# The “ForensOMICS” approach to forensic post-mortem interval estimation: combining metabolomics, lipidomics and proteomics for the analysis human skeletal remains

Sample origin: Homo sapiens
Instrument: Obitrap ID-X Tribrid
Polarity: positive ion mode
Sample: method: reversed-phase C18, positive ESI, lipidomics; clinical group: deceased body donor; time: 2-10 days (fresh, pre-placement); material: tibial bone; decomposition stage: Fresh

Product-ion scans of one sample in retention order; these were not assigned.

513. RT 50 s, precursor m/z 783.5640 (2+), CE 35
strong (>30%): 173.465 173.455
medium (5-30%): 494.594 1141.493 1295.066 660.204 479.321 133.086 750.997 590.228 487.172 293.034 173.436 269.595 214.723 140.307 166.079 139.804

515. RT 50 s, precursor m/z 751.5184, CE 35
strong (>30%): 751.518
medium (5-30%): 746.392 516.743 656.192 417.237 136.069 265.025 318.809 286.919
weak (<5%): 226.271 143.898 143.891 100.080 91.912

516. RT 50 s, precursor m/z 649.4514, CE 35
strong (>30%): 649.450
medium (5-30%): 199.181 101.970 355.124 202.829 112.846

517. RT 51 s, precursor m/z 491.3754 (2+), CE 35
strong (>30%): 173.458 133.086 147.359
medium (5-30%): 147.367 221.138 177.112 288.923 147.349 353.219 147.339 200.852 730.379 726.989 147.379 688.804 406.062 698.493 480.240

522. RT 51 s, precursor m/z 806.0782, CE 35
strong (>30%): 133.086 177.112 292.709 369.941 150.035 89.060 182.155 172.898 149.872 201.167 87.044 147.138 98.926

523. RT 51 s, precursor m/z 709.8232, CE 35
strong (>30%): 89.060 133.087 664.463 608.400 348.209 403.383 325.141
medium (5-30%): 383.146 314.328 329.928 166.807 205.075 121.895 154.135 366.977

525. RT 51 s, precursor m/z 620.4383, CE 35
strong (>30%): 620.442 89.060 277.216 133.086 603.412
medium (5-30%): 382.394 549.825 145.153 291.854 229.882

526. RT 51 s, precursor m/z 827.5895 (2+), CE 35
strong (>30%): 173.462
medium (5-30%): 1175.281 779.695 918.562 436.687 409.957 262.131 368.161 406.157 489.153 262.466 255.853 236.624 216.925 216.074 289.198 142.883 162.078

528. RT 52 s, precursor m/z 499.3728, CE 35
strong (>30%): 294.878 89.060 164.920 133.086 362.867 379.987 148.867

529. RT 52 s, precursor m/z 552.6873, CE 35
strong (>30%): 89.060 133.086 324.366 263.847 233.147 479.975 452.891 199.125 351.237 490.942 93.856 111.856

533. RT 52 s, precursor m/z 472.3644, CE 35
strong (>30%): 358.706 241.144 89.060 294.203 426.799 167.057 269.714 148.856 71.067 78.054 425.826 224.829

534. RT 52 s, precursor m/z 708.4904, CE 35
strong (>30%): 495.270 708.501 663.460 439.207 551.333 607.396
medium (5-30%): 89.060 383.143 327.081 133.087 508.083 177.113 83.084 107.127 417.803 466.384 227.202 258.216

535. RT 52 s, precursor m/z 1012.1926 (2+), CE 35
strong (>30%): 173.458
medium (5-30%): 1240.304 1587.787 340.942 256.159 469.918 326.030 175.454 427.411 351.304 314.979

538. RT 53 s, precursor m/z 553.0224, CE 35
strong (>30%): 89.060 133.086 466.518 177.112 103.959 192.925 153.841 103.963 212.972 148.082 118.013 104.945

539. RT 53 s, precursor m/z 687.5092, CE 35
strong (>30%): 89.060 133.086 642.481 142.862 440.675 455.213 480.844 242.943 541.269 182.790 128.060 152.825
medium (5-30%): 103.039 87.921

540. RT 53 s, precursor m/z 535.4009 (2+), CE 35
strong (>30%): 173.463 133.086
medium (5-30%): 243.151 173.454 177.112 221.139 986.064 678.855 538.417 711.312 291.931 484.912 622.990 276.989 975.894 247.144 194.606 115.519

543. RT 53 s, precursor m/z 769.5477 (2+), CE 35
strong (>30%): 173.459 133.086 769.546 177.112 221.138
medium (5-30%): 199.125 341.342 761.540 229.652 761.034 385.368 1124.812 283.175 1004.624 525.539 1037.770 1458.827 740.938

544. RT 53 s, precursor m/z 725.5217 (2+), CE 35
strong (>30%): 173.462 133.086
medium (5-30%): 177.112 221.139 761.833 221.640 214.136 297.399 593.907 286.410 141.275 155.003 135.670 136.528 154.449 159.661

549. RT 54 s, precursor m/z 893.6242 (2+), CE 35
strong (>30%): 173.462
medium (5-30%): 1309.264 1211.618 163.921 232.068 220.559 146.466 213.580

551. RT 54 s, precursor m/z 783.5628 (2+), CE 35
strong (>30%): 173.463
medium (5-30%): 173.454 1532.748 245.002 459.942 280.311 222.167 220.887 206.959 142.204 133.938

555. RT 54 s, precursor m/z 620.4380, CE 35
strong (>30%): 620.442 89.060 603.412 133.086
medium (5-30%): 277.216 414.492 233.190 308.085 296.317 598.823 93.993 165.091

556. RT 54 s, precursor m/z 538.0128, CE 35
strong (>30%): 89.060 133.086 103.910 457.174 77.054 315.766 124.073 86.997

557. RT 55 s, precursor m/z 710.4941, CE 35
strong (>30%): 89.060 133.087 87.044 306.698 671.979 216.210 296.910
medium (5-30%): 215.890 144.973

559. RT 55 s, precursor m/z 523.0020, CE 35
strong (>30%): 89.060 330.234 315.910 170.021 429.932 382.745

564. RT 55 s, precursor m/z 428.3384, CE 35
strong (>30%): 164.921 103.039 243.753 78.075 67.969 112.891

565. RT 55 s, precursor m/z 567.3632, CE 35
strong (>30%): 89.060 421.023 525.823 376.319 182.165 408.119 128.139

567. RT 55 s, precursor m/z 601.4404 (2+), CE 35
strong (>30%): 173.462
medium (5-30%): 133.086 177.112 297.106 417.262 322.768 179.805 770.714 276.000 284.573 467.989 284.976 150.401 303.145 117.091 173.740 159.128 155.066

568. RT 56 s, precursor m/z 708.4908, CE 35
strong (>30%): 708.499 495.270 663.461 607.396
medium (5-30%): 89.060 383.143 439.205 551.332 589.345 227.202 133.087 691.468 568.100 626.285 172.921 286.740 306.005

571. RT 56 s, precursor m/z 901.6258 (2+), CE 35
strong (>30%): 173.456 147.362 173.466 147.352
medium (5-30%): 147.343 414.673 613.403 548.370 147.332 147.371 160.190 223.382

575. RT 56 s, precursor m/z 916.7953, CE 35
strong (>30%): 370.893 747.252 475.219 229.815 318.208 249.921 278.847 181.810 143.876 136.961 112.880 99.036 94.089

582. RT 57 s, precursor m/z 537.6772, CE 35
strong (>30%): 89.060 187.122 400.110 108.075 95.055 141.852 99.920 109.922

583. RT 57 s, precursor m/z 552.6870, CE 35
strong (>30%): 89.060 133.086 227.267 72.902 319.361
medium (5-30%): 90.939

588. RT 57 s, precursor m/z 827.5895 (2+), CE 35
strong (>30%): 173.463
medium (5-30%): 1609.108 827.581 1476.282 1243.238 1161.737 474.414 597.372 340.159 735.211 346.217 161.146

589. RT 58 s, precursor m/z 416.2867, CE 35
strong (>30%): 215.181 347.771 311.098 164.872 123.904 318.363

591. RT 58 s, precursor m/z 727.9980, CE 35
strong (>30%): 89.060 322.091 190.843 154.964

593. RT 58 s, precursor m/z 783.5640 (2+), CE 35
strong (>30%): 173.457 173.467
medium (5-30%): 1476.103 420.357 1142.931 261.367 162.903 274.044 204.632 257.651 194.153 223.440 213.058 171.823 230.107 133.086 150.546 226.382

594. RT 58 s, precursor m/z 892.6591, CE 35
strong (>30%): 709.205 519.659 184.837 137.990 124.969

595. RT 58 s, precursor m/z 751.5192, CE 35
strong (>30%): 751.519
medium (5-30%): 501.395 541.682 406.425 369.793 160.049 114.848 109.986 87.112

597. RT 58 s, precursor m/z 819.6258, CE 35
strong (>30%): 479.348 539.923 346.295 505.774 193.219 290.138 96.059

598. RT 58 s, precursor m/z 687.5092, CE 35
strong (>30%): 89.060 133.086 177.112 436.514 364.981 654.685 283.722

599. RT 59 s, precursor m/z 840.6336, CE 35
strong (>30%): 227.200 757.678 638.449 369.793 445.794 291.253 659.934 619.425 144.023 170.178
medium (5-30%): 105.146 89.957

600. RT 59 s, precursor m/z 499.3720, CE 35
strong (>30%): 89.060 133.085 294.878 90.977 164.920 182.037 417.814 127.035 299.717 146.126

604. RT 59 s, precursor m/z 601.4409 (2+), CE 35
strong (>30%): 173.456 133.086 173.466
medium (5-30%): 585.448 499.755 777.375 1055.743 189.700 630.570 260.646 177.112 510.826 407.937 161.635 194.441 177.645 235.187 222.644

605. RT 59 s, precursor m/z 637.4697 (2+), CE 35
strong (>30%): 173.465 173.456
medium (5-30%): 946.036 1019.032 1143.226 710.849 495.806 406.423 245.716 297.670 144.879 136.091 133.086 121.536

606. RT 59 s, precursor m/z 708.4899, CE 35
strong (>30%): 708.499 663.460 607.397 495.270 89.060 439.207 551.334 227.202 691.465
medium (5-30%): 383.145 133.087 510.610 390.775 419.377 105.099 310.778 119.139 111.861

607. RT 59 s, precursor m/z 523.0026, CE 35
strong (>30%): 133.086 89.060 481.233 329.894 311.994 118.978

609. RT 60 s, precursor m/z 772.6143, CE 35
strong (>30%): 511.844 133.086 287.894 172.975 376.859 318.988 222.245 89.060 361.275 553.478 311.774 109.902 150.870 115.969 116.138

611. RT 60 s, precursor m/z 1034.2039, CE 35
strong (>30%): 321.753 490.972 201.018 799.374 390.718 480.686 395.248 586.221 251.032 168.988 110.127 110.098 103.084

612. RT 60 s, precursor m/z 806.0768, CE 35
strong (>30%): 89.060 133.086 400.903 349.940 666.664 312.772 366.895 201.084 129.044 97.962
medium (5-30%): 100.951 92.873 102.932

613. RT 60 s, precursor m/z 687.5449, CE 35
strong (>30%): 89.060 133.086 687.549 486.543 87.044 529.323 535.555 262.078

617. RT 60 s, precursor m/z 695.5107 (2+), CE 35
strong (>30%): 173.458
medium (5-30%): 173.467 1325.736 380.537 883.681 371.230 569.434 497.916 1345.926 133.385 389.725 205.848 139.935 149.801 220.239 153.837 160.004

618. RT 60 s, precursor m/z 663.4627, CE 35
strong (>30%): 663.465 495.266
medium (5-30%): 607.393 439.204 327.079 551.328 383.142 479.959 236.975
weak (<5%): 188.185

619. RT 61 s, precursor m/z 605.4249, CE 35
strong (>30%): 605.424
medium (5-30%): 215.798 188.922 124.084 186.898 232.228 280.351 395.792 158.874 84.048

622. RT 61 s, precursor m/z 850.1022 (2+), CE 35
strong (>30%): 173.462
medium (5-30%): 621.942 882.790 301.143 294.213 869.594 715.864 839.353 334.094 430.984 175.029 259.452 230.576 430.246 193.382 197.680
weak (<5%): 176.935 149.989

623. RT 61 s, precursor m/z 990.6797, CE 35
strong (>30%): 571.907 462.253 890.155 156.100 209.882 134.880 115.924 101.064 101.092 98.038

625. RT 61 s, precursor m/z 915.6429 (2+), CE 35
strong (>30%): 173.460 147.356
medium (5-30%): 147.365 147.385 147.376 147.336 899.221 558.617 507.254 398.157 995.255 147.345 210.556 173.356 162.550 152.343

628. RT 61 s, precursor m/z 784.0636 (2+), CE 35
strong (>30%): 173.462
medium (5-30%): 935.742 296.487 259.173 1421.925 844.491 472.174 472.213 306.626 191.466 261.488 229.908 141.240 283.286 171.575 149.556 170.051 133.086

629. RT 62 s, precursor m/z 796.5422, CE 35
strong (>30%): 796.544 227.201 438.511
medium (5-30%): 249.815 151.963 197.125 206.183 201.007 132.090 89.060 100.866

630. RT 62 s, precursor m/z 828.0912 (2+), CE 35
strong (>30%): 173.464 173.455
medium (5-30%): 1476.254 674.793 752.114 1138.154 227.520 510.824 399.207 566.068 294.714 179.488 151.064 206.118 221.793 139.930

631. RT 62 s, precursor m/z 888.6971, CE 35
strong (>30%): 706.858 888.698 133.086 559.052 801.629 338.170 439.749 346.088 342.996 295.324 267.141 175.151 317.883 177.123 217.236 282.742
